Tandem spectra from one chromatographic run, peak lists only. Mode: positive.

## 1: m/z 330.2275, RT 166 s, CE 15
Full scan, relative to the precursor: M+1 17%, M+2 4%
Dominant (> 25 %) | 130.068	154.066	173.130	182.064	214.050	330.226
Intermediate (5–25 %) | 127.020	128.064	131.069	132.004	144.081	144.103	146.059	147.029	159.082	167.085	170.092	187.123	204.012	224.079	229.002	241.056

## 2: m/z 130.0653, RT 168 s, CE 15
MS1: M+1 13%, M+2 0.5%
Dominant (> 25 %) | 130.068
Intermediate (5–25 %) | 130.063

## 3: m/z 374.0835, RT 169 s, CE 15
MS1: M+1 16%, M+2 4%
Dominant (> 25 %) | 107.048	107.085	125.006	130.065	153.058	153.094	160.968	161.978	167.107	175.006	180.140	198.052	205.989	211.004	217.017	239.074	246.082	258.978	265.059	331.993	346.058	367.181

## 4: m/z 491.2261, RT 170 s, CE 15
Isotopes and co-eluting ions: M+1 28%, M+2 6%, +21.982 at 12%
Dominant (> 25 %) | 100.077	148.074	166.967	188.031	188.117	188.963	195.080	208.125	211.110	223.035	229.089	230.077	230.083	242.084	247.143	254.093	261.130	281.110	289.125	306.673	323.975	363.192

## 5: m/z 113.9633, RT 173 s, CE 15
Dominant (> 25 %) | 110.146
Intermediate (5–25 %) | 101.364

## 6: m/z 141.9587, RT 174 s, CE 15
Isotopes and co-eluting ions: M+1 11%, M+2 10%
Dominant (> 25 %) | 106.421	109.426	128.059

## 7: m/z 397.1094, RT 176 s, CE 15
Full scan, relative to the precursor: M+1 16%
Dominant (> 25 %) | 134.991	139.980	148.039	150.981	165.874	169.035	175.012	193.055	199.094	218.010	221.076	223.059	230.890	243.902	253.987	254.031	263.092	284.993	315.041	339.895	372.829	393.190

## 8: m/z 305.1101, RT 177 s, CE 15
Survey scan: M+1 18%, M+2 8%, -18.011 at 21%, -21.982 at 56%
Dominant (> 25 %) | 180.100	182.085	305.112
Intermediate (5–25 %) | 107.022	123.078	126.947	138.052	140.069	156.891	180.072	195.010	196.851	207.989	214.047	235.051	242.067	242.196	243.068	245.072	264.154	279.823	288.082

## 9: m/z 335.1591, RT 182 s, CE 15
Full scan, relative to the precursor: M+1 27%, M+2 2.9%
Dominant (> 25 %) | 107.086	126.024	156.993	179.089	184.864	190.109	190.122	193.057	195.028	198.903	218.111	227.093	234.042	252.063	255.049	255.968	263.069	267.136
Intermediate (5–25 %) | 190.054	205.060	219.145	249.771

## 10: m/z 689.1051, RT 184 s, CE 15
Dominant (> 25 %) | 161.814	214.109	221.965	254.118	284.760	335.807	377.206	393.345	393.730	425.672	427.143	451.724	452.910	469.854	487.402	494.803	495.825	592.605	652.694	675.686	675.703	680.513

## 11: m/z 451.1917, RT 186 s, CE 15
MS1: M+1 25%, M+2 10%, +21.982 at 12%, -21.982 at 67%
Dominant (> 25 %) | 142.944	153.040	157.072	181.919	205.098	207.048	212.078	215.065	222.079	239.056	243.068	251.036	255.154	262.010	262.904	266.107	275.164	291.937	315.884	365.023	396.112	410.218

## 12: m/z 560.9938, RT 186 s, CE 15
Dominant (> 25 %) | 115.085	118.065	144.032	189.164	263.073	285.988	292.729	329.148	345.199	357.947	376.764	386.193	403.008	454.877	471.801	502.565	515.789	516.343	522.307	522.387	523.209	555.678

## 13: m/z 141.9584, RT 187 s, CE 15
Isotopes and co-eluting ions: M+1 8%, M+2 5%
Dominant (> 25 %) | 102.894	102.950	111.988	113.838	113.963	119.834	129.868	139.127

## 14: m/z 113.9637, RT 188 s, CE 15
Dominant (> 25 %) | 105.267	105.347

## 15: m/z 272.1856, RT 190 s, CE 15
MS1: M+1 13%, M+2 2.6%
Dominant (> 25 %) | 107.014	109.021	115.049	119.050	122.988	123.150	127.055	128.060	131.017	132.973	148.102	166.031	178.057	185.011	187.990	188.004	188.962	190.924	192.946	200.067	204.973	246.134

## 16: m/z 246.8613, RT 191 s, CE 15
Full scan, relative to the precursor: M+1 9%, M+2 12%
Dominant (> 25 %) | 117.071	118.066	121.064	122.991	129.009	131.051	133.100	144.096	145.100	147.119	149.907	151.007	158.058	160.881	161.069	163.969	167.917	168.925	177.126	187.108	203.117	231.106

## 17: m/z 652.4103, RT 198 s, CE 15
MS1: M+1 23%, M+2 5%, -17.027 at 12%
Dominant (> 25 %) | 136.075	228.103	274.024	285.035	286.148	291.152	350.968	354.005	377.032	378.101	398.032	409.133	413.078	414.858	477.969	480.901	489.972	507.324	529.220	551.316	571.420	589.379

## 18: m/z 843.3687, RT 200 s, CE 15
Dominant (> 25 %) | 803.876	836.623	843.368
Intermediate (5–25 %) | 120.918	136.074	168.795	301.819	396.286	406.702	452.980	519.840	530.219	600.419	705.325	757.328	778.866	783.135	789.640	825.364	830.386	839.105	839.866

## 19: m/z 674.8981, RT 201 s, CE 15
Dominant (> 25 %) | 214.102	255.091	268.005	272.071	291.034	357.323	361.802	362.162	387.797	401.157	409.148	421.202	429.959	447.475	457.189	477.780	483.940	484.306	484.898	499.203	507.706	549.797

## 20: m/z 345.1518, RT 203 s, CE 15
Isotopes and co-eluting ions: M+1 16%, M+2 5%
Dominant (> 25 %) | 109.063	119.086	131.085	136.956	175.110	182.976	194.832	206.787	228.248	233.825	243.080	258.996	263.020	268.055	274.242	288.005	293.145	326.271
Intermediate (5–25 %) | 162.031	167.915	173.978	245.730

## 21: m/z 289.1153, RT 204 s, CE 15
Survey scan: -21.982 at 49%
Dominant (> 25 %) | 145.036	147.151	160.157	161.059	171.039	182.032	198.966	208.137	222.206	247.993	249.285	254.721	257.932	264.998	268.166	268.338	270.246	271.214	272.185	276.879	281.873	289.118

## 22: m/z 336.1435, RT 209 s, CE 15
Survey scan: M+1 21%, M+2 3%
Dominant (> 25 %) | 107.085	118.064	121.060	125.023	131.047	137.058	140.068	149.132	161.062	162.978	174.924	175.046	181.998	188.993	191.009	194.053	211.054	237.071	253.041	261.127	266.858	311.082

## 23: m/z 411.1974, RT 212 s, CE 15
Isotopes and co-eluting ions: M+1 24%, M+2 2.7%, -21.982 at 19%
Dominant (> 25 %) | 121.098	133.101	156.113	177.165	180.000	196.100	202.911	217.031	235.174	241.083	256.909	263.306	266.063	277.989	284.270	291.072	303.316	303.813	311.690	316.001	394.004	401.390

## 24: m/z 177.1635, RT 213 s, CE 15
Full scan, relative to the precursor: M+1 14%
Dominant (> 25 %) | 145.061	151.033	163.036	165.069

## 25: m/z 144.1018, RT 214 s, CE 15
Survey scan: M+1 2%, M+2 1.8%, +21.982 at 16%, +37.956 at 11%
Dominant (> 25 %) | 117.070	144.103

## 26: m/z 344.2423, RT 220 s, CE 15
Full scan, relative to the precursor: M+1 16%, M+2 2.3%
Dominant (> 25 %) | 151.074	344.241
Intermediate (5–25 %) | 119.017	136.052	142.870	152.171	152.973	153.105	171.081	173.213	189.980	203.847	206.890	216.033	219.808	239.188	267.855	273.225	281.315	287.135	298.872	333.185

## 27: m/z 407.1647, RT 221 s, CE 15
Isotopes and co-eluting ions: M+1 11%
Dominant (> 25 %) | 107.050	107.084	165.082	168.980	170.061	174.057	178.991	224.119	226.278	231.099	231.137	233.081	258.007	263.931	265.122	269.101	286.789	293.246	295.285	297.367	329.010	369.152

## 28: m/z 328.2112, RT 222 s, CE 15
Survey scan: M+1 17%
Dominant (> 25 %) | 107.086	117.072	120.087	121.064	122.059	135.119	136.117	143.076	152.051	154.081	168.089	173.095	196.117	199.007	212.046	213.088	215.003	229.123	229.878	258.983	299.105	300.120

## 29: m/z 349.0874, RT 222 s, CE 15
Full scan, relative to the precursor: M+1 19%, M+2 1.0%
Dominant (> 25 %) | 129.067	130.063	131.088	135.876	147.009	159.115	163.138	175.911	181.017	181.083	185.891	199.008	199.042	206.009	206.831	220.004	245.997	254.135	263.113	269.123	279.865	346.853

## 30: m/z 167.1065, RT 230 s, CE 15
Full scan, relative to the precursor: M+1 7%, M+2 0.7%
Dominant (> 25 %) | 115.274	127.249	141.068

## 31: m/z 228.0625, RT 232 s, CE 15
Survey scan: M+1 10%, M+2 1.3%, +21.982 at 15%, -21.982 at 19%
Dominant (> 25 %) | 107.052	121.066	121.856	130.077	130.896	148.034	148.074	158.897	194.038	200.114

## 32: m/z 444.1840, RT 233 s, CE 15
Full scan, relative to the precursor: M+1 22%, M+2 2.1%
Dominant (> 25 %) | 137.058	137.062	165.054	177.090	189.091	191.103	215.107	229.056	233.115	234.118
Intermediate (5–25 %) | 141.068	161.059	166.058	175.071	180.099	206.131	207.103	302.047	351.070	362.133	407.127	419.276

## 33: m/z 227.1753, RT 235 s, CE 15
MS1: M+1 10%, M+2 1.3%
Dominant (> 25 %) | 102.047	106.932	115.037	117.119	120.953	135.065	135.098	149.980	153.986	165.072	165.100	166.898	167.881	175.867	192.998	195.196	197.157	201.085	213.071	214.844	216.908	220.885

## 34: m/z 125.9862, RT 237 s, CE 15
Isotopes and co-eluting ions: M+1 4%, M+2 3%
Dominant (> 25 %) | 120.397

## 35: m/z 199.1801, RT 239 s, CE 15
Dominant (> 25 %) | 115.054	124.005	128.050	135.046	159.053

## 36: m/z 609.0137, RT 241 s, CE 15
Dominant (> 25 %) | 116.152	128.144	151.075	173.025	215.134	247.013	247.807	309.972	327.085	340.123	355.693	366.146	373.073	418.711	421.174	438.072	449.252	466.193	530.405	536.290	554.072	579.108

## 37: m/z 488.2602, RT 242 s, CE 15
Dominant (> 25 %) | 158.110	159.079	165.042	183.118	220.033	243.174	254.092	261.064	265.136	287.781	294.108	308.759	316.116	363.243	377.816	416.885	426.099	449.155
Intermediate (5–25 %) | 169.053	243.017	246.136	450.127

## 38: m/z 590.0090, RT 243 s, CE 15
Dominant (> 25 %) | 112.877	136.168	154.958	158.173	159.115	162.807	170.028	211.123	217.843	218.809	220.758	228.291	271.109	308.043	316.240	372.007	382.866	434.907	439.082	459.093	506.805	521.796

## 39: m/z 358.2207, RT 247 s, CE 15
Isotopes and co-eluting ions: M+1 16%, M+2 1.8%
Dominant (> 25 %) | 105.070	119.016	120.997	121.102	135.121	143.087	151.987	153.102	180.109	200.023	205.138	208.134	212.107	242.077	245.034	261.990	270.149	314.040	319.119	320.029	339.189	347.158

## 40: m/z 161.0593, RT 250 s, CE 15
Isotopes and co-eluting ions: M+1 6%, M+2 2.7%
Dominant (> 25 %) | 103.055	105.069	107.051	133.063	161.061

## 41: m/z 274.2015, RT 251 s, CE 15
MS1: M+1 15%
Dominant (> 25 %) | 106.072	116.135	123.893	137.840	140.993	144.100	144.873	147.084	147.819	149.906	150.916	195.911	197.070	199.835	205.972	212.065	213.085	214.927	215.106	223.251	232.973	248.282

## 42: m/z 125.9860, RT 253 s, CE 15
Dominant (> 25 %) | 111.986

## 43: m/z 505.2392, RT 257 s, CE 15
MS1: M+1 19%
Dominant (> 25 %) | 125.951	130.064	144.101	165.068	189.123	200.983	225.053	235.996	278.288	288.974	307.191	335.126	342.120	380.722	426.095	446.211	459.151	474.437	476.692	484.806	487.997	505.237

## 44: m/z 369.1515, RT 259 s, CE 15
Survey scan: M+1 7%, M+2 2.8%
Dominant (> 25 %) | 112.992	124.007	124.994	137.096	140.989	141.994	162.131	169.860	180.930	181.018	193.118	193.122	199.023	272.162	280.092	282.923	316.907	338.930	341.112	363.235	365.811	369.148

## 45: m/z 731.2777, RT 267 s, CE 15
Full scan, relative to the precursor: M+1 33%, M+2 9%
Dominant (> 25 %) | 236.926	260.972	285.046	287.120	357.038	357.061	385.036	386.038	422.175	453.084	460.875	541.213	552.370	592.866	644.861	654.803
Intermediate (5–25 %) | 297.036	454.913	560.205	583.059	624.688	672.287

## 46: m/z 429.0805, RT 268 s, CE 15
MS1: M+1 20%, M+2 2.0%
Dominant (> 25 %) | 253.086
Intermediate (5–25 %) | 145.152	151.194	191.828	201.852	216.023	222.243	241.065	254.094	257.145	268.711	308.729	310.966	323.080	345.043	401.061	402.967	405.084	409.406	417.430	418.834	429.084

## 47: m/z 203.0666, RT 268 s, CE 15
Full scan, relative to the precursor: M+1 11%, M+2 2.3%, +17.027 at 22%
Dominant (> 25 %) | 106.053	107.061	121.036	144.952	193.082

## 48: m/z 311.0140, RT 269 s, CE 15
Dominant (> 25 %) | 108.021	109.030	121.042	138.016	149.028	156.042	156.047	196.081	197.042	209.824	294.050
Intermediate (5–25 %) | 110.054	124.023	128.867	142.146	181.027	185.056	207.092	217.977	259.064	267.022	301.196

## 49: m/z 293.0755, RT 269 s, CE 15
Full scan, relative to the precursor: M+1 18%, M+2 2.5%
Dominant (> 25 %) | 135.054	144.930	145.037	147.052	148.889	158.980	161.062	164.964	185.089	187.032	190.996	193.933	197.043	218.965	227.836	242.058	244.307	251.109	276.719	286.336

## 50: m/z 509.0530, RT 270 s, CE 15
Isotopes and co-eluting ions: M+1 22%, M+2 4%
Dominant (> 25 %) | 274.091	309.021	333.062	334.063	347.046	361.246	431.454
Intermediate (5–25 %) | 137.031	137.042	144.962	211.058	223.990	248.832	277.009	289.019	307.022	319.012	369.054	384.927	405.000	406.113	419.943

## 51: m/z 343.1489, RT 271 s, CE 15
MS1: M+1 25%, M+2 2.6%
Dominant (> 25 %) | 144.073	343.149
Intermediate (5–25 %) | 111.064	117.046	140.077	144.068	166.125	174.207	184.208	184.815	197.129	201.868	211.030	242.159	246.259	251.807	258.986	260.909	293.718	308.250	315.090	327.737

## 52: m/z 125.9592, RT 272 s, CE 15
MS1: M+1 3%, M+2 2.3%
Dominant (> 25 %) | 102.813	121.175

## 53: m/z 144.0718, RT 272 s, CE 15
Dominant (> 25 %) | 144.070
Intermediate (5–25 %) | 125.918	140.502

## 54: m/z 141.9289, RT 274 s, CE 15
Dominant (> 25 %) | 100.054

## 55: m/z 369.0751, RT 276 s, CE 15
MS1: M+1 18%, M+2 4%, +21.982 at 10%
Dominant (> 25 %) | 155.072	166.950	193.081	226.021	291.284	322.005	339.959	344.184	369.075
Intermediate (5–25 %) | 107.058	135.090	136.083	139.095	145.924	149.840	172.180	224.093	240.739	260.032	272.256	321.196	354.755

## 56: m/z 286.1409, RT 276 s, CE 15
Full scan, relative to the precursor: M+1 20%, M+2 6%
Dominant (> 25 %) | 118.996	129.043	165.090	176.067	176.877	178.997	182.020	188.962	189.181	200.977	201.025	205.904	210.009	229.169	242.029	255.975	270.051	270.057

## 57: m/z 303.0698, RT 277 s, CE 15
Dominant (> 25 %) | 109.077	113.999	116.033	128.846	131.024	144.964	151.895	159.068	164.036	165.038	186.969	189.036	212.061	230.237	250.813	254.265	257.930	258.062	259.061	287.081	288.891	290.181

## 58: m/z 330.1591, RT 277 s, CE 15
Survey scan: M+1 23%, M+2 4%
Dominant (> 25 %) | 105.049	107.063	111.871	117.045	119.061	123.054	125.034	142.993	145.032	147.084	155.056	157.070	159.046	159.082	163.073	167.069	169.069	197.042	201.090	204.063	237.093	275.071

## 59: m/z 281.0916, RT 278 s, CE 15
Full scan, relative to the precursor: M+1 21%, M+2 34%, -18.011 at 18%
Dominant (> 25 %) | 102.947	104.979	130.922	131.061	134.069	134.874	140.990	142.041	154.050	165.038	170.879	173.096	173.854	179.072	184.131	198.963	203.010	205.833	210.218	216.103	220.059	253.991

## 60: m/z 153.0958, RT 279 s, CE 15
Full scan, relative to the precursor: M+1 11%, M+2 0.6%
Dominant (> 25 %) | 103.124	107.137	108.125	111.102	113.942	118.129	121.046	126.074	141.039	143.814	148.807
Intermediate (5–25 %) | 101.017	110.047	129.976

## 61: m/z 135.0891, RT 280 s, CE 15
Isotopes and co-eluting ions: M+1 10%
Dominant (> 25 %) | 107.061	114.607	131.874

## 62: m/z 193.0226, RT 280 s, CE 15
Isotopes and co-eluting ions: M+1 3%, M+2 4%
Dominant (> 25 %) | 107.064	121.078	138.060	166.040

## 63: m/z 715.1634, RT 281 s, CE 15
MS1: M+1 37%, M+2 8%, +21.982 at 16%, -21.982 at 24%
Dominant (> 25 %) | 369.075
Intermediate (5–25 %) | 193.077	194.084	370.083	371.083	550.601
Minor (≤ 5 %) | 122.983	156.975	175.065	193.089	249.081	252.082	296.927	316.070	324.072	327.007	350.893	369.380	370.119	375.665	466.570	672.716

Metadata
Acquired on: Waters SYNAPT G2-S
